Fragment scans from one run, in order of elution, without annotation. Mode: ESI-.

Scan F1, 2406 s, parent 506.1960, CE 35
n  m/z  相対強度
1  488.2562  9999
2  487.1796  5200
3  469.2888  482
4  446.2289  4724
5  445.3503  2741
6  444.6511  608
7  388.1451  2868
8  338.0881  610
9  325.2368  594
10  235.2077  673
11  214.9129  596
12  193.1952  1659
13  190.9941  548
14  175.9757  630
15  175.0056  3254
16  174.0592  627
17  173.0867  1947
18  156.9490  774

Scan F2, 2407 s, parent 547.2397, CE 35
n  m/z  相対強度
1  529.3278  9999
2  528.5602  850
3  515.1633  1485
4  511.3151  2145
5  505.0976  1988
6  503.1066  5654
7  501.2203  2536
8  499.1605  1957
9  487.3270  5776
10  459.2957  1349
11  447.0972  1199
12  443.1525  793
13  429.3032  5053
14  415.3093  3386
15  337.1791  791
16  192.9429  1075
17  175.0179  1759
18  173.0553  789

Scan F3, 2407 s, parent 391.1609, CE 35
n  m/z  相対強度
1  373.3701  9999
2  360.9831  1030
3  345.2151  3947
4  343.2603  7211
5  334.2585  2756
6  331.3380  857
7  320.3611  1954
8  303.3206  1819
9  269.2011  2961
10  237.0366  5317
11  229.0267  5795
12  211.1627  1151
13  202.1754  1152
14  195.0531  1697
15  169.1087  1035
16  161.0933  1957
17  155.0238  1273
18  147.0986  909

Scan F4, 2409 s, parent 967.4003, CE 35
n  m/z  相対強度
1  949.5228  5571
2  931.4883  1781
3  929.0734  6459
4  923.0729  5122
5  883.2594  2451
6  846.8418  6547
7  798.9964  2676
8  791.3846  9999
9  741.3384  2451
10  725.3729  2002
11  714.0900  6464
12  707.3921  8583
13  549.3015  1820
14  505.2798  9130
15  483.4269  4028
16  445.0312  1781
17  437.2170  3584

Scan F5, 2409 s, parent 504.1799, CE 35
n  m/z  相対強度
1  486.2972  6064
2  485.2441  9999
3  460.1496  1330
4  459.3794  1808
5  444.2397  1819
6  443.1527  2895
7  418.2817  835
8  417.3270  1274
9  400.2542  488
10  399.1563  2455
11  385.1274  571
12  337.1022  640
13  328.2793  1575
14  327.1343  3520
15  299.0608  2531
16  175.0102  2171
17  161.0129  1001
18  157.0258  1894

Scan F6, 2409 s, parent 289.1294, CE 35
n  m/z  相対強度
1  271.1888  9999
2  261.0203  2605
3  246.0544  778
4  245.2117  2888
5  231.2350  678
6  216.9186  1301
7  215.0563  443
8  208.9942  723
9  203.1476  780
10  201.1193  3112
11  193.1070  561
12  179.2255  289
13  170.8282  382
14  167.1986  1136
15  163.0852  506
16  156.9185  384
17  153.2007  359
18  135.0001  327

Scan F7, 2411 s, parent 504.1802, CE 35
n  m/z  相対強度
1  486.1298  5761
2  485.1900  9999
3  460.2872  1437
4  459.2538  2108
5  457.2584  516
6  444.1892  1108
7  443.0958  4367
8  418.1563  612
9  417.1521  1438
10  400.1652  1014
11  399.1585  2291
12  385.4512  765
13  328.1184  952
14  327.1307  4599
15  299.1270  1764
16  174.9579  2529
17  161.0442  1249
18  156.9703  2319

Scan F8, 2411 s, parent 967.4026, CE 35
n  m/z  相対強度
1  935.5441  3537
2  889.0433  8549
3  805.1004  2920
4  791.3419  5693
5  787.3281  9999
6  485.2491  4397

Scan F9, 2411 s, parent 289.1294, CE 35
n  m/z  相対強度
1  273.9573  1750
2  271.1765  9999
3  261.0960  1554
4  253.0695  347
5  245.0162  8095
6  243.1998  385
7  229.0876  628
8  227.0871  1129
9  211.0482  565
10  204.9865  2355
11  203.2241  566
12  200.9626  1390
13  174.8887  390
14  165.0086  544
15  161.0883  709
16  124.1105  835
17  109.0582  347
18  107.0663  449

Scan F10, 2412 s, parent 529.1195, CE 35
n  m/z  相対強度
1  511.4086  1068
2  499.2454  353
3  485.2294  301
4  483.0877  9999
5  469.3992  317
6  446.9639  216
7  439.1732  251
8  349.1635  349
9  337.2452  268
10  321.0275  427
11  156.9844  222

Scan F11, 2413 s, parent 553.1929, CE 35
n  m/z  相対強度
1  535.3036  629
2  534.2465  305
3  509.3694  308
4  507.2385  424
5  463.3098  293
6  415.1505  215
7  414.2393  939
8  413.1411  643
9  391.1355  525
10  390.1777  536
11  389.1182  590
12  375.1179  9999
13  373.0843  296
14  357.1866  277
15  327.2447  1644
16  193.0754  282

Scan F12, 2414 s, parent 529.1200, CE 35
n  m/z  相対強度
1  511.0993  392
2  485.1419  256
3  483.1428  9999
4  337.1532  348
5  320.9131  323

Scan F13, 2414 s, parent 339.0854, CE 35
n  m/z  相対強度
1  323.8408  957
2  321.1584  887
3  295.2151  5497
4  294.1101  510
5  277.0602  2805
6  259.0874  327
7  253.2673  276
8  248.8646  452
9  223.0789  9999
10  179.0066  709
11  177.0505  818
12  133.0256  3239

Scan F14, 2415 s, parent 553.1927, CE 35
n  m/z  相対強度
1  535.3256  396
2  507.1541  262
3  463.0493  322
4  414.2105  476
5  391.3279  422
6  390.1650  579
7  389.0943  363
8  375.0293  9999
9  373.0999  255
10  327.2096  1582
11  193.0264  292

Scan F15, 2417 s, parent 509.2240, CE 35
n  m/z  相対強度
1  492.4048  9472
2  474.1784  795
3  464.2221  9999
4  463.1801  619
5  450.2733  4409
6  449.4136  667
7  430.2197  709
8  402.4867  530
9  392.4532  563
10  378.4398  410
11  348.2504  1710
12  334.2412  2629
13  333.1661  1131
14  285.9674  473
15  175.9747  794
16  174.9612  1722
17  161.0272  489
18  156.9493  725

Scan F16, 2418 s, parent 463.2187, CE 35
n  m/z  相対強度
1  446.2095  225
2  332.1840  6235
3  331.1056  9999
4  302.2587  237
5  294.1408  303
6  292.9775  627
7  234.1382  389
8  233.1021  1400
9  191.1129  598
10  178.9198  1193
11  162.0264  838
12  160.9528  5551
13  160.0733  268
14  158.8448  267
15  149.9622  230
16  149.0410  1078
17  143.0977  901
18  131.0299  302

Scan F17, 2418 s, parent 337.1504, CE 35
n  m/z  相対強度
1  319.3158  1714
2  318.7061  1927
3  293.0787  4331
4  291.2291  647
5  277.0442  1348
6  275.0675  3227
7  235.2006  606
8  178.9098  2551
9  175.0158  2392
10  173.0042  539
11  160.9988  2264
12  157.1125  552
13  148.8911  2198
14  143.0524  7485
15  130.9700  2135
16  118.9848  9999
17  113.0106  8334
18  101.0093  6020

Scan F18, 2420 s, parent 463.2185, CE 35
n  m/z  相対強度
1  445.3939  354
2  332.2145  3982
3  331.1188  9999
4  294.1713  246
5  293.1580  1446
6  253.1166  245
7  250.9818  439
8  234.2190  356
9  233.0591  971
10  191.1237  815
11  178.9833  1111
12  162.0862  848
13  160.9176  5473
14  158.9069  282
15  149.0053  1156
16  143.0019  867

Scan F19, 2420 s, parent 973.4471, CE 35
n  m/z  相対強度
1  955.1942  3391
2  929.1450  3261
3  897.2369  7416
4  853.4048  3457
5  797.4135  3330
6  787.3680  2556
7  779.5743  3479
8  778.0684  2396
9  715.4808  4670
10  639.5152  2920
11  635.3816  9999
12  633.2559  2397
13  631.4517  4648
14  525.4727  2394
15  516.3107  6630
16  300.1134  1874

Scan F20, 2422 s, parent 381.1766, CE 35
n  m/z  相対強度
1  363.0260  299
2  279.0248  258
3  249.1469  9999
4  177.0658  4306
5  161.0169  1067

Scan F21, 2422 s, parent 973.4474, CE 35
n  m/z  相対強度
1  955.5715  3376
2  929.4213  9008
3  887.0179  5732
4  811.5912  9374
5  625.3571  6327
6  614.3891  9999
7  591.2787  3894
8  508.3506  2680
9  507.2716  5419
10  496.8279  7724
11  441.2512  6337
12  437.0478  7226

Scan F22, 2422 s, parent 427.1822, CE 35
n  m/z  相対強度
1  383.3029  315
2  381.2545  9999
3  371.0449  588
4  366.4148  948
5  365.2925  862
6  339.3293  565
7  283.0349  428
8  273.0058  247
9  247.3119  251
10  229.1981  520
11  202.9608  2109

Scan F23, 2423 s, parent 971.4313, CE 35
n  m/z  相対強度
1  939.7847  6288
2  909.5822  6142
3  883.2088  7475
4  817.1540  5234
5  809.3799  3000
6  805.1401  9198
7  795.5048  9999
8  791.2111  3237
9  694.8757  3237
10  651.9735  4416
11  647.1216  4638
12  595.3766  3239
13  553.2765  2773
14  501.3106  4431
15  495.6876  6537
16  489.3189  3281
17  487.2109  3935
18  409.1090  2783

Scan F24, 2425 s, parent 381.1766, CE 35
n  m/z  相対強度
1  249.1001  9999
2  233.1256  240
3  218.2296  283
4  176.9952  1662
5  161.0307  1155

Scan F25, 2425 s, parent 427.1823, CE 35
n  m/z  相対強度
1  381.2609  9999
2  370.2065  321
3  325.0573  321
4  265.2671  483
5  247.0479  297
6  222.9186  437
7  163.0148  323

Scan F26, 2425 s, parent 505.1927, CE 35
n  m/z  相対強度
1  487.1872  8861
2  486.2051  9999
3  485.5929  823
4  475.3109  509
5  474.3102  1318
6  469.0659  430
7  461.2845  489
8  445.1716  1442
9  419.2616  455
10  418.1003  617
11  401.1703  2492
12  400.1359  3952
13  399.2510  1634
14  373.2163  453
15  235.0540  527
16  192.9357  457
17  175.0609  859
18  157.0533  442

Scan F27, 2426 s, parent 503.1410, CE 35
n  m/z  相対強度
1  485.1743  9999
2  473.2679  1450
3  417.2136  749
4  399.1458  4492

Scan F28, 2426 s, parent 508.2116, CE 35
n  m/z  相対強度
1  490.2611  3449
2  489.4215  2384
3  472.0555  498
4  464.5006  538
5  462.2135  9999
6  461.3616  2130
7  448.1107  2949
8  447.2561  1311
9  427.2830  483
10  376.3304  2149
11  375.2678  481
12  346.1552  2666
13  345.0836  1210
14  284.9543  534
15  175.1470  596
16  161.1234  1001
17  157.8937  613
18  157.0463  764

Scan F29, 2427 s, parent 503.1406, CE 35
n  m/z  相対強度
1  485.1240  9999
2  473.2730  1722
3  417.1967  1006
4  399.2676  5253

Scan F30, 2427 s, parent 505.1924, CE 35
n  m/z  相対強度
1  487.2264  9999
2  486.2005  3913
3  485.4231  681
4  475.2604  1191
5  474.1036  465
6  459.0481  822
7  445.1313  1412
8  419.1833  497
9  418.2507  498
10  401.1999  2646
11  400.1655  2837
12  399.2422  737
13  387.4294  393
14  373.2022  293
15  328.9503  302
16  325.2448  404
17  174.9484  391
18  173.0913  305

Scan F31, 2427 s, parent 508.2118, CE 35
n  m/z  相対強度
1  491.1199  512
2  490.3201  6523
3  489.3988  3889
4  472.2141  917
5  471.3672  324
6  463.8828  521
7  462.3554  9999
8  461.1929  651
9  448.3299  2214
10  447.1944  825
11  428.3131  531
12  425.0423  383
13  347.6665  316
14  346.2067  995
15  338.4015  346
16  336.0980  326
17  208.2539  327
18  175.1184  763

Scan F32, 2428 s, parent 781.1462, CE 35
n  m/z  相対強度
1  763.1628  300
2  737.5054  217
3  736.8068  925
4  693.0955  9999
5  531.1431  424
6  489.2471  837

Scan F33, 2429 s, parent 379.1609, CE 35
n  m/z  相対強度
1  361.2578  1149
2  259.1797  2149
3  241.1543  205
4  217.1904  9999
5  213.1853  674
6  199.1215  895
7  171.1534  201
8  155.0959  632

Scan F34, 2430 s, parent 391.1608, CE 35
n  m/z  相対強度
1  373.2505  9999
2  363.0874  1243
3  361.1964  5053
4  359.0462  1431
5  357.1589  665
6  347.6877  1207
7  346.7894  1177
8  345.0328  2805
9  343.2477  660
10  317.1415  386
11  301.2321  416
12  285.2141  1400
13  271.1980  823
14  241.0382  550
15  228.7673  1656
16  211.2393  2697
17  210.0691  603
18  198.9439  447

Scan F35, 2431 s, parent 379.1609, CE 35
n  m/z  相対強度
1  361.2069  977
2  259.2179  1857
3  241.0962  263
4  217.0884  9999
5  213.1732  619
6  199.1773  785
7  171.1710  216
8  155.0603  640

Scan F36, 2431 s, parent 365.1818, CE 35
n  m/z  相対強度
1  347.2485  9999
2  319.1917  510
3  301.3210  480
4  245.2597  350
5  203.1338  6513
6  185.1750  209
7  161.0509  324
8  157.1765  716

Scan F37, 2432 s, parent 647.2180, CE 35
n  m/z  相対強度
1  603.2216  9999
2  547.2110  269
3  397.1396  338

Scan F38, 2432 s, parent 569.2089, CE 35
n  m/z  相対強度
1  551.2956  887
2  525.1880  9999
3  523.3104  334
4  393.3787  763

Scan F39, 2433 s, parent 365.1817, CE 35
n  m/z  相対強度
1  347.2647  9999
2  319.1768  468
3  301.3029  415
4  245.1663  272
5  203.2001  5576
6  157.0734  757

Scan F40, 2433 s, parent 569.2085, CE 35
n  m/z  相対強度
1  551.2993  682
2  525.3051  9999
3  393.3340  599

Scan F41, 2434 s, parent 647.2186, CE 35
n  m/z  相対強度
1  629.3640  222
2  603.2626  9999
3  547.2755  380
4  397.0442  368

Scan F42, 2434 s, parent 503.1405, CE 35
n  m/z  相対強度
1  486.1620  9999
2  485.4062  3244
3  474.2778  1549
4  473.1587  379
5  418.2594  742
6  417.1617  355
7  400.2045  4626
8  399.1541  2174

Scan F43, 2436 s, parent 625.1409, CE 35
n  m/z  相対強度
1  607.2385  691
2  535.1790  212
3  463.1948  638
4  343.0669  1428
5  301.0639  9999
6  300.0613  3252
7  299.2361  224
8  271.0723  600
9  255.1638  306

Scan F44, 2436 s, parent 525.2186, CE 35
n  m/z  相対強度
1  507.3736  9999
2  506.2847  4931
3  489.3305  4299
4  483.3866  2012
5  481.1486  1459
6  479.3163  5151
7  465.2413  6738
8  464.2860  1427
9  439.3173  3855
10  421.2225  6943
11  413.2239  2768
12  407.3102  2149
13  403.3436  2053
14  363.3120  1440
15  307.2302  6454
16  199.2202  2571
17  175.0271  1990
18  157.0827  1550

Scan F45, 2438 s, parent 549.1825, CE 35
n  m/z  相対強度
1  531.3062  3559
2  530.1696  2522
3  513.3378  676
4  507.4033  1239
5  506.2893  358
6  505.2669  1102
7  502.8361  3989
8  489.1852  2514
9  463.2808  365
10  445.3209  738
11  431.2952  608
12  430.1449  644
13  429.2369  457
14  427.2510  936
15  417.3359  963
16  387.2628  1488
17  341.1075  9999
18  331.1299  580

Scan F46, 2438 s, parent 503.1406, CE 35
n  m/z  相対強度
1  486.1248  8979
2  485.1746  9999
3  474.2334  1139
4  473.1844  1514
5  418.2370  568
6  417.1563  945
7  400.1810  3305
8  399.2588  5590

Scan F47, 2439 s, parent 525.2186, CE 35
n  m/z  相対強度
1  507.2538  9999
2  506.2703  2058
3  489.1791  2846
4  483.2048  1892
5  480.2759  1359
6  479.2245  1656
7  478.3229  1514
8  465.2522  4821
9  464.5662  1710
10  463.3542  1121
11  439.3360  2076
12  421.2063  6298
13  407.2747  2073
14  403.2961  2727
15  363.2075  909
16  307.1473  5151
17  199.1863  1033
18  174.9348  1799

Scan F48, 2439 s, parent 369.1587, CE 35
n  m/z  相対強度
1  353.2104  216
2  351.1847  9999
3  335.2104  325

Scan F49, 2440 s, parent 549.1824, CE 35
n  m/z  相対強度
1  531.3046  3000
2  530.1250  1268
3  507.3633  1277
4  505.1577  474
5  503.2869  917
6  489.2339  1898
7  488.4084  690
8  486.9925  423
9  471.1829  357
10  461.2333  453
11  445.1534  1916
12  431.0723  389
13  430.2610  893
14  429.3045  364
15  417.3599  1138
16  387.2782  1542
17  341.0892  9999
18  179.1365  398

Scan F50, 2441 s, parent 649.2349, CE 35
n  m/z  相対強度
1  605.2245  9999
2  487.2625  255

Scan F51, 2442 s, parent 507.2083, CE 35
n  m/z  相対強度
1  489.2903  424
2  461.2376  9999
3  303.1786  714

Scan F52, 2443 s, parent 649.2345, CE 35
n  m/z  相対強度
1  631.3828  252
2  605.2650  9999
3  561.4316  201

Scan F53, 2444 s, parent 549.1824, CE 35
n  m/z  相対強度
1  532.4464  1391
2  531.2520  9999
3  507.2010  4611
4  505.1008  1915
5  503.9059  5048
6  502.7216  6474
7  490.3013  3403
8  489.1470  6293
9  461.2658  1907
10  459.2897  1914
11  445.2896  1798
12  427.3910  1606
13  417.3311  6254
14  388.2251  4875
15  387.2549  3867
16  342.2007  6747
17  341.1402  6181
18  331.0809  1979

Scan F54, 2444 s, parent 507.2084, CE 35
n  m/z  相対強度
1  489.2815  1306
2  463.1816  446
3  461.1640  9999
4  447.2889  539
5  345.2932  256
6  303.1693  1687

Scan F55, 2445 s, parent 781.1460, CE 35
n  m/z  相対強度
1  736.9882  673
2  693.1649  9999
3  531.0790  1041
4  489.2515  1764

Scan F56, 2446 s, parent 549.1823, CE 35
n  m/z  相対強度
1  540.8593  1454
2  532.2215  9999
3  531.2955  8183
4  508.1216  1670
5  507.2610  7973
6  505.8627  2715
7  503.9124  2759
8  502.7207  3364
9  490.2162  2411
10  489.1883  7123
11  487.2617  2406
12  445.1027  2180
13  417.3141  3440
14  388.2462  2384
15  387.0026  3813
16  342.1789  4462
17  341.1355  3320
18  255.0896  1340

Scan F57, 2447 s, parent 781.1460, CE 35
n  m/z  相対強度
1  764.3455  529
2  737.8569  1063
3  734.7307  277
4  694.1595  9999
5  693.3780  1645
6  690.5759  387
7  674.1086  332
8  656.2997  212
9  651.3281  363
10  620.3411  452
11  532.0076  907
12  531.2087  457
13  490.1804  1409
14  489.5518  584
15  447.0731  713

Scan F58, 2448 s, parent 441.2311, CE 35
n  m/z  相対強度
1  321.1442  9999

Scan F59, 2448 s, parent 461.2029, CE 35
n  m/z  相対強度
1  443.2830  748
2  419.3051  1471
3  417.4202  820
4  415.2631  2546
5  367.2629  8222
6  341.1105  9999
7  329.2209  6586
8  299.1188  3852
9  293.1487  4170
10  251.1700  683
11  235.0129  1008
12  233.1226  2110
13  221.0633  1489
14  209.0874  1782
15  191.0329  4951
16  167.0265  5522
17  160.8857  1286
18  149.0040  2226

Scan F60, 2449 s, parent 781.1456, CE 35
n  m/z  相対強度
1  764.1970  1421
2  763.1451  571
3  745.9508  1192
4  738.3720  721
5  737.7719  1709
6  722.4692  580
7  719.9719  509
8  694.1949  9999
9  693.1216  3276
10  674.2593  1123
11  620.2884  3823
12  608.0286  523
13  531.4706  1082
14  490.3592  1405
15  489.3737  1260
16  486.1879  640
17  448.0029  1678
18  284.9372  546

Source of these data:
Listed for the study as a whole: Petroselinum crispum, blank sample
MS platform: LTQ-FT (Thermo Fisher Scientific)
Run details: cultivar: Paramount; organism: Petroselinum crispum; treatment: greenhouse grown, 15N labeled
Study: LC-MS analysis of parsley
